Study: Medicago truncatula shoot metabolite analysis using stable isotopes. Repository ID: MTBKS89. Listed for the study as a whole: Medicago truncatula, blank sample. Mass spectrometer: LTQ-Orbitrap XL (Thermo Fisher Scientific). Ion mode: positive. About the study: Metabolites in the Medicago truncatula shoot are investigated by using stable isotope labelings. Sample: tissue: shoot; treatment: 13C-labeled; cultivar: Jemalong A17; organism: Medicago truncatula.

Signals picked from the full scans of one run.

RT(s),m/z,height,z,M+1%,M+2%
647,198.051,1.2e5,-,-,-
656,234.156,1.6e5,-,-,-
658,107.070,2.8e5,1,4,-
658,237.104,1.4e5,-,-,-
658,124.097,1.4e5,-,-,-
658,233.152,1.3e5,-,-,-
661,133.060,1.6e5,-,-,-
663,132.057,1.9e5,-,-,-
669,162.076,5.0e5,1,12,16
669,207.134,1.6e5,1,17,14
682,262.160,2.7e5,-,-,-
682,245.133,2.6e5,-,-,-
682,248.143,2.3e5,-,-,-
682,265.170,2.2e5,-,-,-
682,264.166,2.2e5,-,-,-
682,267.115,2.1e5,-,-,-
682,247.140,1.9e5,-,-,-
682,261.156,1.6e5,-,-,-
682,263.163,1.4e5,-,-,-
682,269.122,1.4e5,-,-,-
682,266.112,1.2e5,-,-,-
682,246.136,1.2e5,-,-,-
684,244.130,1.6e5,-,-,-
684,270.125,1.5e5,-,-,-
684,290.191,1.5e5,-,-,-
686,206.085,6.6e5,-,-,-
688,208.089,1.4e5,-,-,-
689,205.082,4.8e5,-,-,-
691,230.074,3.9e5,1,5,-
691,229.071,2.0e5,-,-,-
695,133.060,4.3e5,-,-,-
696,132.057,5.0e5,-,-,-
698,134.063,3.6e5,-,-,-
698,131.053,3.4e5,-,-,-
698,130.050,3.3e5,-,-,-
698,135.067,2.0e5,-,-,-
700,133.060,4.9e5,-,-,-
700,269.122,1.2e5,-,-,-
702,264.166,1.5e5,-,-,-
702,265.170,1.5e5,-,-,-
702,261.156,1.4e5,-,-,-
702,247.140,1.2e5,-,-,-
706,195.088,6.2e5,-,-,-
710,267.101,1.6e5,-,-,-
710,268.104,1.6e5,-,-,-
716,202.180,3.3e5,1,11,-
716,148.555,1.6e5,-,-,-
718,234.156,6.5e5,-,-,-
718,233.152,5.6e5,-,-,-
718,232.149,5.1e5,-,-,-
718,217.129,4.4e5,-,-,-
718,236.101,4.3e5,-,-,-
718,169.080,4.2e5,-,-,-
718,216.126,3.9e5,-,-,-
718,215.122,3.5e5,-,-,-
718,168.077,3.2e5,-,-,-
718,234.598,3.0e5,2,33,-
718,231.146,2.8e5,-,-,-
718,450.217,2.6e5,2,55,-
718,342.157,2.5e5,-,-,-
718,449.214,2.5e5,2,86,-
718,342.659,2.4e5,-,-,-
718,341.655,2.2e5,-,-,-
718,235.601,2.1e5,-,-,-
718,451.220,2.1e5,-,-,-
718,235.100,2.1e5,-,-,-
718,234.096,2.1e5,-,-,-
718,453.226,2.0e5,-,-,-
718,452.223,2.0e5,-,-,-
718,157.560,1.9e5,-,-,-
718,214.119,1.9e5,-,-,-
718,448.713,1.9e5,-,-,-
718,448.211,1.8e5,-,-,-
718,341.154,1.8e5,-,-,-
718,343.160,1.8e5,1,19,-
718,157.059,1.7e5,-,-,-
718,150.067,1.6e5,-,-,-
718,148.053,1.5e5,-,-,-
718,454.230,1.5e5,-,-,-
718,301.082,1.5e5,-,-,-
718,167.074,1.4e5,-,-,-
718,262.187,1.3e5,-,-,-
718,515.197,1.3e5,-,-,-
718,343.662,1.3e5,2,26,-
718,340.652,1.3e5,-,-,-
718,230.142,1.2e5,-,-,-
718,299.075,1.2e5,-,-,-
718,514.194,1.2e5,-,-,-
720,345.178,6.5e5,-,-,-
720,344.175,6.2e5,-,-,-
720,346.182,4.6e5,-,-,-
720,343.171,4.4e5,-,-,-
720,342.168,2.3e5,-,-,-
720,337.151,2.0e5,-,-,-
720,156.557,1.7e5,-,-,-
720,233.594,1.5e5,2,18,-
720,300.078,1.2e5,-,-,-
726,316.616,4.6e5,2,30,-
728,316.114,5.9e5,1,24,-
728,107.070,5.2e5,-,-,-
728,315.612,5.2e5,-,-,-
728,315.111,4.0e5,-,-,-
728,314.609,2.1e5,-,-,-
728,631.221,1.6e5,1,65,23
728,630.217,1.3e5,-,-,-
729,289.160,5.1e5,-,-,-
729,273.137,5.0e5,-,-,-
729,317.191,4.0e5,-,-,-
729,294.115,2.9e5,-,-,-
729,288.157,1.9e5,-,-,-
729,272.134,1.9e5,-,-,-
729,157.049,1.9e5,-,-,-
729,156.547,1.8e5,-,-,-
729,570.259,1.7e5,-,-,-
729,313.100,1.7e5,-,-,-
729,569.255,1.6e5,-,-,-
729,312.096,1.6e5,-,-,-
729,359.096,1.4e5,-,-,-
729,316.188,1.3e5,-,-,-
737,331.137,5.1e5,-,-,-
737,333.144,4.1e5,-,-,-
737,138.122,3.2e5,-,-,-
737,330.134,3.1e5,-,-,-
737,323.623,3.0e5,1,24,-
737,323.122,2.7e5,-,-,-
739,137.119,4.7e5,-,-,-
739,322.620,2.1e5,-,-,-
739,329.131,1.5e5,-,-,-
739,322.118,1.2e5,-,-,-
743,125.986,3.5e5,-,-,-
743,229.155,1.2e5,1,22,-
745,136.115,5.0e5,-,-,-
745,397.166,2.8e5,-,-,-
745,396.162,1.7e5,-,-,-
746,291.148,3.5e5,-,-,-
746,292.151,2.7e5,-,-,-
746,290.145,2.6e5,-,-,-
746,289.141,1.4e5,-,-,-
748,321.160,3.2e5,-,-,-
748,322.163,2.9e5,-,-,-
748,320.156,2.0e5,-,-,-
748,139.050,1.6e5,-,-,-
748,323.166,1.5e5,-,-,-
750,195.088,6.2e5,-,-,-
750,171.149,4.3e5,-,-,-
750,171.089,1.8e5,-,-,-
750,170.081,1.8e5,-,-,-
750,172.093,1.3e5,-,-,-
752,117.048,1.8e5,-,-,-
752,253.104,1.7e5,-,-,-
752,196.091,1.5e5,-,-,-
752,254.107,1.4e5,-,-,-
752,197.095,1.2e5,-,-,-
753,133.105,4.4e5,-,-,-
755,266.096,1.5e5,-,-,-
756,158.081,4.0e5,-,-,-
756,159.085,1.5e5,-,-,-
758,190.108,3.1e5,-,-,-
758,191.112,2.7e5,-,-,-
758,267.145,2.2e5,-,-,-
758,189.105,2.0e5,-,-,-
760,338.155,2.5e5,-,-,-
761,322.118,5.9e5,-,-,-
761,645.236,3.8e5,-,-,-
761,646.240,3.6e5,-,-,-
761,321.617,3.0e5,-,-,-
761,647.243,2.8e5,1,35,-
761,644.233,2.6e5,-,-,-
761,643.230,1.8e5,-,-,-
761,321.115,1.4e5,-,-,-
763,396.162,4.0e5,-,-,-
763,395.159,2.3e5,-,-,-
763,195.079,1.5e5,-,-,-
763,194.076,1.4e5,-,-,-
765,251.188,1.6e5,-,-,-
765,252.192,1.5e5,-,-,-
765,188.056,1.4e5,-,-,-
767,241.155,2.2e5,-,-,-
768,189.105,6.2e5,-,-,-
768,188.102,2.5e5,-,-,-
768,182.081,2.2e5,-,-,-
768,250.185,1.2e5,-,-,-
770,281.097,1.5e5,-,-,-
772,195.088,5.7e5,-,-,-
774,217.073,2.0e5,-,-,-
775,134.109,4.6e5,-,-,-
775,133.105,2.5e5,-,-,-
777,391.285,4.5e5,-,-,-
777,176.092,1.8e5,1,16,-
780,336.151,6.2e5,-,-,-
780,333.141,5.3e5,-,-,-
780,337.155,4.0e5,-,-,-
780,145.115,3.8e5,-,-,-
780,146.118,3.3e5,-,-,-
780,340.103,3.1e5,-,-,-
780,332.137,2.9e5,-,-,-
780,339.100,2.7e5,-,-,-
780,144.112,2.4e5,-,-,-
780,128.088,2.4e5,-,-,-
780,341.106,2.3e5,-,-,-
780,339.162,2.1e5,-,-,-
780,338.159,2.0e5,-,-,-
780,318.121,2.0e5,-,-,-
780,129.092,1.9e5,-,-,-
780,317.118,1.7e5,-,-,-
780,338.096,1.7e5,-,-,-
780,319.124,1.6e5,-,-,-
780,300.110,1.5e5,-,-,-
780,127.085,1.4e5,-,-,-
780,299.107,1.3e5,-,-,-
780,316.114,1.3e5,-,-,-
780,342.110,1.2e5,-,-,-
782,275.128,4.4e5,-,-,-
782,274.124,1.4e5,-,-,-
788,167.013,3.3e5,-,-,-
788,237.087,2.4e5,1,12,-
790,279.185,2.1e5,-,-,-
790,262.159,1.7e5,-,-,-
790,278.182,1.5e5,-,-,-
790,284.141,1.4e5,-,-,-
790,261.155,1.4e5,-,-,-
790,280.189,1.4e5,-,-,-
790,283.137,1.3e5,-,-,-
792,137.119,2.9e5,-,-,-
794,331.634,6.1e5,2,38,-
794,195.088,5.9e5,-,-,-
794,329.628,4.2e5,-,-,-
794,329.126,2.4e5,-,-,-
794,661.259,2.1e5,1,61,22
794,660.255,1.9e5,-,-,-
794,659.252,1.6e5,-,-,-
794,328.625,1.4e5,-,-,-
796,276.175,4.2e5,-,-,-
796,259.149,3.4e5,-,-,-
796,275.172,3.2e5,-,-,-
796,281.131,3.0e5,-,-,-
796,258.145,2.7e5,-,-,-
796,280.127,2.3e5,-,-,-
796,304.207,1.9e5,-,-,-
796,274.168,1.6e5,-,-,-
796,223.127,1.5e5,-,-,-
796,303.203,1.4e5,-,-,-
796,257.142,1.3e5,-,-,-
796,222.124,1.3e5,-,-,-
802,125.986,3.5e5,-,-,-
802,232.980,2.0e5,-,-,-
804,293.130,3.2e5,-,-,-
804,292.126,2.3e5,-,-,-
804,294.133,2.3e5,-,-,-
806,261.155,1.4e5,-,-,-
809,262.159,2.3e5,-,-,-
809,263.162,1.8e5,-,-,-
813,171.149,4.2e5,-,-,-
813,167.013,3.6e5,-,-,-
813,173.105,1.9e5,-,-,-
813,174.108,1.7e5,-,-,-
817,160.108,1.8e5,-,-,-
819,237.087,5.1e5,1,12,-
819,279.185,1.4e5,-,-,-
819,284.141,1.3e5,-,-,-
821,427.165,3.3e5,1,27,-
821,426.162,2.3e5,-,-,-
821,230.123,2.0e5,-,-,-
821,425.159,1.9e5,-,-,-
821,231.126,1.6e5,-,-,-
821,229.119,1.4e5,-,-,-
821,175.087,1.4e5,-,-,-
821,430.175,1.4e5,-,-,-
821,432.182,1.4e5,-,-,-
821,431.179,1.3e5,-,-,-
821,424.155,1.3e5,-,-,-
825,292.189,2.0e5,-,-,-
825,291.185,1.8e5,-,-,-
825,293.192,1.2e5,-,-,-
826,196.155,2.0e5,1,7,-
828,310.114,3.5e5,-,-,-
828,309.111,1.2e5,-,-,-
830,102.034,2.7e5,-,-,-
832,174.055,2.1e5,-,-,-
832,194.118,1.4e5,-,-,-
832,327.133,1.2e5,-,-,-
836,328.149,4.6e5,-,-,-
841,316.207,3.7e5,-,-,-
841,290.191,2.2e5,1,6,-
841,315.203,2.0e5,-,-,-
841,289.188,1.8e5,-,-,-
841,287.172,1.4e5,-,-,-
843,273.164,5.1e5,1,7,-
843,295.146,4.5e5,-,-,-
843,293.131,3.9e5,-,-,-
843,272.161,3.7e5,-,-,-
843,294.143,3.1e5,-,-,-
843,288.175,2.6e5,-,-,-
843,292.127,2.4e5,-,-,-
843,318.222,2.3e5,-,-,-
843,105.091,2.1e5,1,7,-
843,271.158,1.9e5,-,-,-
843,293.140,1.7e5,-,-,-
843,317.219,1.6e5,-,-,-
845,247.610,5.7e5,1,10,-
845,361.174,5.2e5,-,-,-
845,229.138,4.7e5,1,4,-
845,247.108,4.6e5,-,-,-
845,361.675,4.1e5,2,56,-
845,474.738,3.9e5,-,-,-
845,248.112,3.9e5,-,-,-
845,360.672,3.9e5,-,-,-
845,245.161,3.1e5,-,-,-
845,246.607,2.7e5,-,-,-
845,154.058,2.5e5,1,9,-
845,476.242,2.1e5,-,-,-
845,478.248,1.9e5,-,-,-
845,477.245,1.8e5,-,-,-
845,540.218,1.6e5,-,-,-
845,174.571,1.6e5,1,19,-
845,227.131,1.6e5,-,-,-
845,294.114,1.6e5,-,-,-
845,539.215,1.5e5,-,-,-
845,359.669,1.4e5,-,-,-
845,244.158,1.4e5,-,-,-
845,479.251,1.3e5,-,-,-
845,246.105,1.3e5,-,-,-
845,541.222,1.3e5,-,-,-
845,293.110,1.2e5,-,-,-
847,246.165,3.8e5,-,-,-
847,228.135,3.7e5,-,-,-
847,249.113,3.2e5,-,-,-
847,163.565,3.1e5,-,-,-
847,154.560,2.8e5,-,-,-
847,360.170,2.7e5,-,-,-
847,169.081,2.6e5,-,-,-
847,168.077,2.2e5,-,-,-
847,313.091,2.2e5,1,7,-
847,175.073,2.1e5,2,14,-
847,163.063,2.1e5,1,11,-
847,312.087,1.6e5,-,-,-
847,151.070,1.5e5,-,-,-
851,353.178,6.3e5,-,-,-
851,354.182,5.5e5,-,-,-
851,352.175,4.9e5,-,-,-
851,351.172,3.1e5,-,-,-
851,355.185,2.3e5,-,-,-
851,342.141,2.1e5,-,-,-
851,350.168,1.8e5,-,-,-
851,348.162,1.2e5,-,-,-
858,100.112,5.9e5,1,7,-
858,334.217,5.8e5,1,7,-
858,333.214,4.8e5,-,-,-
858,332.211,2.7e5,-,-,-
858,311.142,2.0e5,-,-,-
858,310.138,1.7e5,-,-,-
858,306.186,1.4e5,-,-,-
858,305.183,1.2e5,-,-,-
858,312.148,1.2e5,-,-,-
860,158.081,3.2e5,-,-,-
860,158.058,2.6e5,-,-,-
860,157.054,2.6e5,-,-,-
860,159.085,2.2e5,-,-,-
860,326.155,2.1e5,-,-,-
860,278.119,2.0e5,-,-,-
860,232.980,1.7e5,-,-,-
860,277.115,1.5e5,-,-,-
860,325.151,1.5e5,-,-,-
860,156.051,1.2e5,-,-,-
860,348.137,1.2e5,-,-,-
864,259.149,2.3e5,-,-,-
864,258.145,1.7e5,-,-,-
864,281.131,1.4e5,1,8,-
864,280.127,1.3e5,-,-,-
864,276.175,1.3e5,1,16,-
869,264.101,1.4e5,1,23,21
869,378.171,1.2e5,-,-,-
869,377.167,1.2e5,-,-,-
880,263.096,3.4e5,-,-,-
882,144.048,4.4e5,-,-,-
882,304.207,3.4e5,1,7,-
882,166.087,1.9e5,-,-,-
882,349.163,1.5e5,-,-,-
882,348.160,1.4e5,-,-,-
882,350.167,1.4e5,-,-,-
882,302.200,1.3e5,-,-,-
882,351.170,1.2e5,-,-,-
884,303.203,2.9e5,-,-,-
886,328.134,2.6e5,1,9,11
886,334.154,2.0e5,-,-,-
889,279.091,2.9e5,-,-,-
889,437.346,1.2e5,-,-,-
893,313.151,5.7e5,-,-,-
893,319.110,4.6e5,1,6,-
893,318.107,3.3e5,-,-,-
893,312.148,2.8e5,-,-,-
893,342.186,2.4e5,-,-,-
893,111.044,2.2e5,-,-,-
893,341.183,1.6e5,-,-,-
893,279.117,1.3e5,-,-,-
893,317.103,1.2e5,-,-,-
898,167.013,4.1e5,-,-,-
898,416.374,1.3e5,-,-,-
900,305.077,1.4e5,-,-,-
904,158.003,2.2e5,1,4,-
